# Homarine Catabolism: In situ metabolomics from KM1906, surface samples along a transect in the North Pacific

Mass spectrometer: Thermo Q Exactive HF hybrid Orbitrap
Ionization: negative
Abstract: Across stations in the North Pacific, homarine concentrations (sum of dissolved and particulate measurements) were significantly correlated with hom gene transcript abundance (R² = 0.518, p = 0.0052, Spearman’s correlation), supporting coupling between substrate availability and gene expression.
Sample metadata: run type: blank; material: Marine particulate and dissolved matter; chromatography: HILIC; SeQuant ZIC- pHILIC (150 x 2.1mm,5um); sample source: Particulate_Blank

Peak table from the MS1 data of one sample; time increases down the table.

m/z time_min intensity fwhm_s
170.027 16.89 4.8e4 8
215.082 16.89 4.8e4 5
164.046 16.90 9.6e4 5
201.078 16.90 8.4e4 7
102.988 16.90 7.7e4 35
63.961 16.90 5.5e4 39
166.951 16.90 5.5e4 14
80.011 16.92 6.7e4 30
183.067 16.92 4.8e4 5
85.028 16.93 9.5e4 32
141.965 16.93 5.5e4 11
72.992 16.95 6.0e4 11
61.001 16.96 1.8e5 13
174.954 16.98 6.9e4 15
88.003 16.98 5.5e4 5
214.081 16.99 3.6e5 8
157.000 17.01 5.6e4 16
123.901 17.02 6.0e4 24
156.000 17.04 2.0e5 48
311.169 17.04 5.3e4 10
133.059 17.05 7.6e4 23
174.974 17.05 5.7e4 11
94.992 17.08 6.5e4 17
96.976 17.10 4.1e5 9
284.268 17.11 1.2e5 29
103.039 17.11 6.8e4 12
196.903 17.13 4.6e4 13
196.976 17.14 6.7e4 11
206.163 17.14 5.9e4 12
146.024 17.14 5.8e4 16
164.082 17.20 5.6e4 9
135.035 17.22 5.2e4 26
61.002 17.23 7.8e4 5
133.059 17.23 7.3e4 14
178.061 17.23 6.1e4 13
164.046 17.25 8.3e4 13
134.985 17.25 5.9e4 5
118.040 17.26 2.9e5 14
216.089 17.26 1.0e5 15
143.071 17.26 6.9e4 11
191.093 17.26 5.6e4 13
180.957 17.26 5.2e4 17
133.051 17.28 3.2e5 10
61.017 17.28 2.8e5 6
211.912 17.28 2.8e5 5
61.017 17.28 2.7e5 8
212.234 17.28 1.4e5 5
212.241 17.28 1.3e5 6
174.066 17.28 9.6e4 14
228.088 17.28 9.6e4 9
161.082 17.28 9.1e4 10
89.013 17.28 7.7e4 21
123.019 17.28 7.6e4 8
201.078 17.28 7.4e4 8
185.083 17.28 6.5e4 7
188.057 17.28 6.0e4 11
165.077 17.28 5.3e4 14
93.018 17.28 4.8e4 6
98.966 17.29 1.4e5 13
173.977 17.29 5.9e4 8
104.024 17.29 5.8e4 12
210.059 17.31 3.1e5 21
61.001 17.31 3.1e5 22
171.138 17.31 1.4e5 90
120.019 17.31 7.7e4 29
215.083 17.31 7.5e4 11
174.954 17.31 6.3e4 20
112.039 17.31 6.0e4 7
283.630 17.31 5.0e4 16
115.003 17.32 5.4e4 14
184.937 17.34 9.1e4 35
141.965 17.34 5.9e4 15
123.982 17.34 4.6e4 9
156.000 17.36 1.6e5 16
94.963 17.36 1.3e5 44
283.638 17.36 7.2e4 277
128.034 17.36 6.2e4 7
72.008 17.36 5.5e4 22
166.951 17.37 8.1e4 23
113.034 17.39 9.5e4 19
107.037 17.39 6.6e4 6
138.030 17.39 6.3e4 15
123.901 17.39 6.1e4 7
123.019 17.42 1.1e5 14
140.046 17.42 9.7e4 36
146.035 17.42 9.6e4 21
195.947 17.42 5.9e4 5
146.024 17.42 5.7e4 8
172.007 17.42 5.0e4 6
92.024 17.43 4.1e5 16
66.009 17.43 2.5e5 4
107.043 17.43 2.3e5 16
94.029 17.43 1.0e5 42
227.014 17.43 8.7e4 9
142.962 17.45 7.4e4 27
193.972 17.46 7.7e4 89
165.040 17.46 4.8e4 8
212.876 17.48 1.3e5 27
212.016 17.48 1.2e5 23
116.949 17.48 9.8e4 12
